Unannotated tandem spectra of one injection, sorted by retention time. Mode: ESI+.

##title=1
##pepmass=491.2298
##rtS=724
|mz|I(rel)|
|---|---|
|83.0513|118|
|95.0855|106|
|105.0690|100|
|109.0994|106|
|111.0479|97|
|123.0456|99|
|123.1174|99|
|137.0551|102|
|143.0845|364|
|145.0999|105|
|146.0751|130|
|147.0803|166|
|149.0566|230|
|157.1051|92|
|162.0949|92|
|164.0805|289|
|171.1129|97|
|175.0845|166|
|175.1097|152|
|185.1300|169|
|189.0906|219|
|192.1126|108|
|213.1214|139|
|231.1373|743|
|232.1412|222|
|243.1016|201|
|261.1099|1000|
|262.1139|141|

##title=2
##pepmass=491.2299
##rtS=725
|mz|I(rel)|
|---|---|
|81.0704|186|
|95.0840|155|
|105.0657|112|
|107.0860|137|
|109.1004|140|
|123.0425|106|
|131.0871|113|
|133.0662|122|
|143.0864|241|
|145.1019|166|
|146.0685|119|
|146.1005|140|
|147.0783|172|
|147.1143|122|
|149.0599|197|
|157.1008|250|
|164.0845|265|
|171.1146|165|
|175.0740|161|
|175.1101|242|
|185.1322|334|
|189.0884|280|
|213.1276|238|
|231.1390|1000|
|232.1424|219|
|243.1047|153|
|261.1134|995|
|262.1227|327|

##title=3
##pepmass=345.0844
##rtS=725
|mz|I(rel)|
|---|---|
|205.1381|212|
|209.1581|209|
|287.2288|182|
|329.0721|1000|
|330.0710|771|

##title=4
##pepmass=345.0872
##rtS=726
|mz|I(rel)|
|---|---|
|133.0815|184|
|146.0716|189|
|283.1747|142|
|284.0782|231|
|300.0628|228|
|313.0642|148|
|329.0645|1000|
|329.1600|206|
|330.0671|658|

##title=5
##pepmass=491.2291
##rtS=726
|mz|I(rel)|
|---|---|
|81.0696|99|
|97.0285|123|
|105.0684|99|
|109.1001|147|
|119.0844|143|
|121.1016|85|
|131.0845|82|
|143.0836|290|
|145.0685|115|
|145.1018|113|
|146.0720|91|
|147.0813|105|
|149.0600|110|
|157.0968|109|
|164.0804|265|
|171.0786|115|
|175.0745|144|
|175.1072|232|
|185.1363|239|
|189.0936|193|
|211.1205|95|
|213.1344|110|
|215.1071|85|
|231.1397|516|
|233.1262|82|
|243.0972|79|
|261.1116|1000|
|262.1122|184|

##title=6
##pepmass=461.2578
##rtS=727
|mz|I(rel)|
|---|---|
|67.0532|76|
|69.0717|68|
|79.0549|82|
|81.0702|436|
|91.0519|109|
|93.0688|95|
|95.0487|125|
|105.0320|66|
|105.0702|115|
|107.0835|108|
|109.1021|98|
|121.0982|100|
|123.0451|350|
|131.0886|118|
|143.0856|142|
|145.1033|279|
|151.0727|80|
|159.1166|81|
|163.0723|122|
|171.1162|109|
|175.0727|77|
|175.1465|74|
|185.1296|206|
|187.1551|128|
|189.0971|93|
|231.1382|1000|
|232.1441|247|
|244.1391|86|

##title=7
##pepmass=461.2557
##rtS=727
|mz|I(rel)|
|---|---|
|69.0701|157|
|79.0543|93|
|81.0700|509|
|93.0681|142|
|95.0851|112|
|105.0359|78|
|105.0708|100|
|107.0817|177|
|109.1038|86|
|117.0682|113|
|119.0847|140|
|121.1014|108|
|123.0425|535|
|131.0866|133|
|133.0981|75|
|143.0860|379|
|145.1011|250|
|149.0568|102|
|157.1077|100|
|163.0741|78|
|171.0817|98|
|175.0722|84|
|185.1334|268|
|187.1465|81|
|189.0947|147|
|231.1384|1000|
|232.1361|259|
|235.1516|92|

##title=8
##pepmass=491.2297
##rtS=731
|mz|I(rel)|
|---|---|
|81.0687|122|
|93.0694|91|
|97.0286|115|
|105.0675|138|
|107.0873|128|
|109.0988|112|
|121.0659|90|
|121.1030|84|
|123.1166|127|
|129.0683|88|
|133.0589|78|
|133.1028|136|
|143.0855|227|
|145.1021|111|
|146.0682|100|
|149.0585|219|
|157.1008|79|
|164.0819|369|
|175.1107|161|
|185.1329|210|
|189.0930|199|
|231.1399|862|
|232.1396|161|
|236.1446|86|
|243.1142|121|
|261.1113|1000|
|262.1161|153|
|293.1866|84|

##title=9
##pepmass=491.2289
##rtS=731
|mz|I(rel)|
|---|---|
|105.0685|127|
|109.1014|83|
|121.0634|86|
|121.1006|165|
|123.1154|122|
|133.0648|86|
|143.0864|223|
|145.0973|216|
|146.0714|85|
|147.1261|90|
|149.0642|159|
|163.0725|91|
|164.0803|215|
|165.0905|103|
|171.0724|87|
|175.0739|174|
|175.1103|156|
|183.1162|90|
|185.1336|238|
|189.0890|232|
|213.1276|120|
|225.0952|97|
|231.1376|465|
|232.1425|111|
|261.1118|1000|
|262.1165|161|
|429.2379|85|
|473.2311|91|

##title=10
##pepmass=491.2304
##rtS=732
|mz|I(rel)|
|---|---|
|69.0684|82|
|81.0676|80|
|95.0843|110|
|109.0999|85|
|121.1066|130|
|123.0448|150|
|123.1241|80|
|131.0863|139|
|143.0839|328|
|145.0998|233|
|146.0679|142|
|149.0582|135|
|157.1016|103|
|163.0778|105|
|164.0840|385|
|175.0731|215|
|175.1091|150|
|185.1288|257|
|186.1348|128|
|189.0880|206|
|191.1010|103|
|192.1123|92|
|225.1150|85|
|231.1354|1000|
|232.1400|169|
|243.1008|155|
|261.1129|998|
|262.1139|244|

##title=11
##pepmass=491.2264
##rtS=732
|mz|I(rel)|
|---|---|
|109.1020|205|
|111.0401|88|
|119.0865|106|
|131.0884|96|
|143.0854|258|
|145.1053|169|
|147.0828|139|
|147.1144|109|
|149.0610|102|
|157.1027|83|
|159.0824|81|
|163.0767|141|
|164.0863|299|
|171.0788|93|
|171.1106|101|
|175.0757|134|
|175.1084|206|
|184.0817|83|
|185.1347|213|
|189.0899|175|
|213.1257|147|
|215.1059|84|
|231.1373|671|
|235.1125|97|
|243.1038|96|
|247.1582|89|
|261.1115|1000|
|262.1199|128|

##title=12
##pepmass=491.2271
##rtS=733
|mz|I(rel)|
|---|---|
|81.0696|101|
|91.0491|126|
|93.0695|192|
|107.0858|134|
|109.0999|90|
|111.0777|92|
|119.0847|107|
|121.1030|96|
|131.0849|169|
|143.0843|315|
|145.1013|182|
|147.0741|113|
|149.0594|282|
|157.0972|160|
|159.0798|94|
|164.0845|275|
|165.0856|122|
|173.0945|97|
|175.0758|128|
|175.1141|171|
|185.1336|175|
|189.0897|236|
|213.1239|195|
|231.1384|545|
|232.1393|150|
|243.1028|108|
|261.1113|1000|
|262.1147|321|

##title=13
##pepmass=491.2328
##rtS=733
|mz|I(rel)|
|---|---|
|81.0697|104|
|119.0842|218|
|131.0863|134|
|133.0614|119|
|137.0585|142|
|143.0850|237|
|145.1002|273|
|147.0794|103|
|147.1140|93|
|149.0591|155|
|157.1001|137|
|164.0819|142|
|165.0860|97|
|171.1173|126|
|175.0748|142|
|175.1119|105|
|183.0819|87|
|185.1300|278|
|189.0878|305|
|197.0981|86|
|213.1279|151|
|225.0904|107|
|231.1376|664|
|232.1403|160|
|243.1011|184|
|261.1136|1000|
|262.1194|193|
|473.2290|92|

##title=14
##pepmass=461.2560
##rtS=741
|mz|I(rel)|
|---|---|
|69.0698|153|
|81.0686|281|
|83.0852|183|
|95.0840|292|
|97.0998|126|
|105.0696|188|
|107.0840|155|
|109.1000|228|
|119.0855|351|
|121.1007|181|
|123.0455|204|
|131.0822|227|
|133.1009|377|
|137.1326|178|
|143.0859|321|
|145.0997|233|
|147.1152|1000|
|149.0617|131|
|157.0990|150|
|165.0893|479|
|166.0942|136|
|169.1040|133|
|171.1112|130|
|175.0759|161|
|185.1344|297|
|189.0881|153|
|231.1340|419|
|297.1855|419|

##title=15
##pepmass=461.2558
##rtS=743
|mz|I(rel)|
|---|---|
|69.0702|155|
|81.0692|178|
|83.0850|334|
|93.0688|181|
|95.0840|219|
|105.0690|342|
|109.1011|316|
|119.0847|543|
|123.0439|225|
|133.1015|337|
|135.1153|232|
|137.1293|211|
|143.0857|431|
|145.1018|368|
|147.1161|1000|
|149.0586|229|
|157.1028|175|
|165.0900|769|
|171.1173|161|
|175.0774|185|
|183.1162|157|
|185.1290|307|
|189.0908|205|
|213.1221|155|
|231.1389|384|
|297.1837|593|
|298.1888|193|
|311.1284|154|

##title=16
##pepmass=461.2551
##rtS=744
|mz|I(rel)|
|---|---|
|81.0698|195|
|83.0864|137|
|93.0693|174|
|95.0857|181|
|105.0686|182|
|107.0829|191|
|109.1011|223|
|119.0849|357|
|121.0996|131|
|123.0431|198|
|133.0990|209|
|137.1309|204|
|143.0840|225|
|145.1007|217|
|147.1171|1000|
|148.1208|148|
|149.0603|230|
|151.1471|126|
|157.1003|156|
|159.1155|150|
|165.0898|430|
|171.1152|156|
|183.1134|168|
|185.1282|262|
|195.1199|129|
|213.1254|185|
|231.1395|300|
|297.1852|481|

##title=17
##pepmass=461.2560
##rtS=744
|mz|I(rel)|
|---|---|
|81.0674|170|
|83.0831|247|
|93.0674|189|
|95.0862|234|
|105.0711|217|
|107.0852|184|
|109.1020|300|
|119.0855|418|
|123.0460|227|
|123.1144|181|
|133.1016|213|
|135.1155|144|
|137.1332|213|
|143.0866|325|
|145.0984|231|
|147.1161|1000|
|149.0605|244|
|151.1479|147|
|157.0969|173|
|165.0927|405|
|171.1128|170|
|175.0741|132|
|185.1285|183|
|195.1156|140|
|231.1383|404|
|232.1358|140|
|297.1831|588|
|405.2003|182|

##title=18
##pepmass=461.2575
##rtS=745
|mz|I(rel)|
|---|---|
|81.0690|256|
|83.0841|323|
|93.0698|213|
|95.0838|186|
|97.0998|144|
|105.0704|233|
|107.0850|206|
|109.1010|323|
|119.0866|366|
|123.0422|228|
|133.1021|166|
|137.1328|189|
|143.0846|326|
|145.0982|219|
|147.1147|1000|
|148.1184|132|
|149.0580|167|
|157.1012|190|
|165.0913|656|
|175.0709|139|
|183.1194|152|
|185.1310|237|
|189.0928|250|
|195.1163|133|
|213.1247|143|
|231.1352|449|
|297.1836|439|
|298.1846|136|

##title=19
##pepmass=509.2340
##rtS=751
|mz|I(rel)|
|---|---|
|83.0484|143|
|85.0634|101|
|119.0873|191|
|165.0896|1000|
|187.1011|55|
|220.0948|65|
|231.1311|81|
|247.1312|59|
|249.1455|87|
|261.1127|174|
|262.1174|81|
|333.0160|56|
|461.2088|52|

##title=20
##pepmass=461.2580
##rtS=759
|mz|I(rel)|
|---|---|
|81.0685|139|
|83.0844|266|
|95.0846|301|
|105.0678|177|
|107.0875|175|
|109.1040|272|
|119.0855|277|
|123.0455|178|
|129.0716|141|
|133.1010|397|
|137.1314|190|
|143.0835|346|
|145.0995|242|
|147.1162|1000|
|149.0621|176|
|157.1016|232|
|163.0725|159|
|165.0918|563|
|185.1298|279|
|189.0918|175|
|195.1143|149|
|209.1347|130|
|231.1349|443|
|232.1389|151|
|297.1835|480|
|298.1935|158|
|311.1215|132|
|323.1308|131|

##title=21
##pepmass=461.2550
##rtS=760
|mz|I(rel)|
|---|---|
|69.0691|181|
|81.0695|179|
|83.0838|258|
|93.0687|184|
|95.0832|245|
|105.0684|193|
|107.0850|182|
|109.1004|301|
|119.0839|316|
|121.1013|190|
|123.0438|295|
|123.1176|147|
|133.1019|283|
|137.1310|288|
|143.0869|191|
|145.1015|260|
|147.1171|1000|
|149.0580|269|
|157.1031|130|
|165.0903|373|
|171.1148|243|
|183.1178|217|
|185.1311|353|
|189.0953|133|
|231.1382|515|
|297.1804|553|
|298.1872|228|
|405.2015|147|

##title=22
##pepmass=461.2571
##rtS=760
|mz|I(rel)|
|---|---|
|67.0531|163|
|69.0693|183|
|83.0874|205|
|93.0685|267|
|95.0860|240|
|105.0701|210|
|107.0868|142|
|109.1013|287|
|119.0851|510|
|123.0472|235|
|131.0866|150|
|133.1006|286|
|137.1313|149|
|143.0830|283|
|145.1042|179|
|147.1165|1000|
|148.1198|199|
|149.0581|221|
|157.1003|145|
|165.0895|628|
|171.1146|165|
|183.1162|133|
|185.1293|305|
|189.0912|157|
|195.1202|163|
|231.1353|414|
|297.1861|467|
|298.1887|171|

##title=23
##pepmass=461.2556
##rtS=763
|mz|I(rel)|
|---|---|
|69.0698|173|
|81.0701|207|
|83.0855|247|
|93.0696|150|
|95.0870|215|
|105.0705|184|
|107.0861|174|
|109.0990|324|
|119.0860|331|
|121.1024|142|
|123.0439|287|
|123.1168|136|
|133.0999|180|
|137.1309|180|
|143.0867|264|
|145.1006|251|
|147.1158|1000|
|149.0604|279|
|149.1322|159|
|157.1013|203|
|165.0910|527|
|175.0731|152|
|185.1336|311|
|189.0899|182|
|213.1307|156|
|231.1367|438|
|297.1843|649|
|393.1984|133|

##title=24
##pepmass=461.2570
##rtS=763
|mz|I(rel)|
|---|---|
|81.0693|210|
|83.0856|308|
|95.0862|230|
|97.1011|169|
|105.0694|179|
|107.0850|212|
|109.1011|325|
|119.0848|567|
|123.0438|288|
|123.1160|176|
|133.1005|278|
|135.1128|185|
|143.0826|471|
|145.0996|289|
|147.1172|1000|
|149.0610|249|
|149.1329|245|
|157.0997|184|
|165.0918|707|
|175.0760|175|
|183.1146|188|
|185.1307|317|
|195.1132|204|
|213.1255|173|
|231.1363|596|
|297.1838|699|
|298.1914|216|
|405.2193|262|

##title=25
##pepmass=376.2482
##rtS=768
|mz|I(rel)|
|---|---|
|209.1257|261|
|218.1272|166|
|292.2054|267|
|293.1934|475|
|302.1887|1000|
|303.1982|160|

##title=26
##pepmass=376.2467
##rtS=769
|mz|I(rel)|
|---|---|
|113.0602|115|
|208.1511|140|
|209.1257|597|
|292.2063|701|
|293.1927|609|
|294.1920|138|
|302.1868|1000|
|302.2975|109|
|303.1813|167|
|358.2476|146|

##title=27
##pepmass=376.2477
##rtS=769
|mz|I(rel)|
|---|---|
|126.0372|56|
|208.1452|82|
|209.1265|332|
|210.1230|63|
|218.1258|101|
|275.1712|151|
|292.2010|796|
|293.1898|748|
|294.1905|246|
|302.1832|1000|
|303.1917|124|
|358.2682|172|
|359.2567|63|

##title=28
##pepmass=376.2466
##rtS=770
|mz|I(rel)|
|---|---|
|125.0674|130|
|126.0612|53|
|208.1403|65|
|209.1283|495|
|210.1248|138|
|211.1168|89|
|218.1299|135|
|259.7874|56|
|274.1827|78|
|275.1776|165|
|292.1992|841|
|293.1881|886|
|294.1858|199|
|302.1830|1000|
|302.2940|101|
|303.1900|251|
|304.2047|77|
|344.2665|57|
|358.2439|276|
|359.2368|56|

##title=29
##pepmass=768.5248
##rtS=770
|mz|I(rel)|
|---|---|
|364.1315|32|
|376.2601|1000|
|376.3724|44|
|377.2606|243|
|378.2529|45|
|393.2867|734|
|394.2803|208|

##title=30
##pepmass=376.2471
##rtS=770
|mz|I(rel)|
|---|---|
|127.0521|48|
|208.1492|73|
|209.1288|416|
|210.1362|115|
|218.1257|90|
|219.1302|47|
|275.1728|124|
|292.2054|999|
|293.1877|702|
|294.1833|176|
|302.1866|1000|
|303.1902|200|
|358.2478|194|
|359.2496|65|

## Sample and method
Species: Eremophila latrobei
Instrument: micrOTOF-Q II
Study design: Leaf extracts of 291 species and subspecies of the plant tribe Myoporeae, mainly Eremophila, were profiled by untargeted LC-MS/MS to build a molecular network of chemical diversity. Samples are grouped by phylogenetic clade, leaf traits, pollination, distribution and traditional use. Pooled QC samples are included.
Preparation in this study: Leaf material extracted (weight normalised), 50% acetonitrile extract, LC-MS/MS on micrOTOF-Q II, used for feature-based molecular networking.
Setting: eremean
Material: leaf extract
Phylogenetic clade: h10
Study: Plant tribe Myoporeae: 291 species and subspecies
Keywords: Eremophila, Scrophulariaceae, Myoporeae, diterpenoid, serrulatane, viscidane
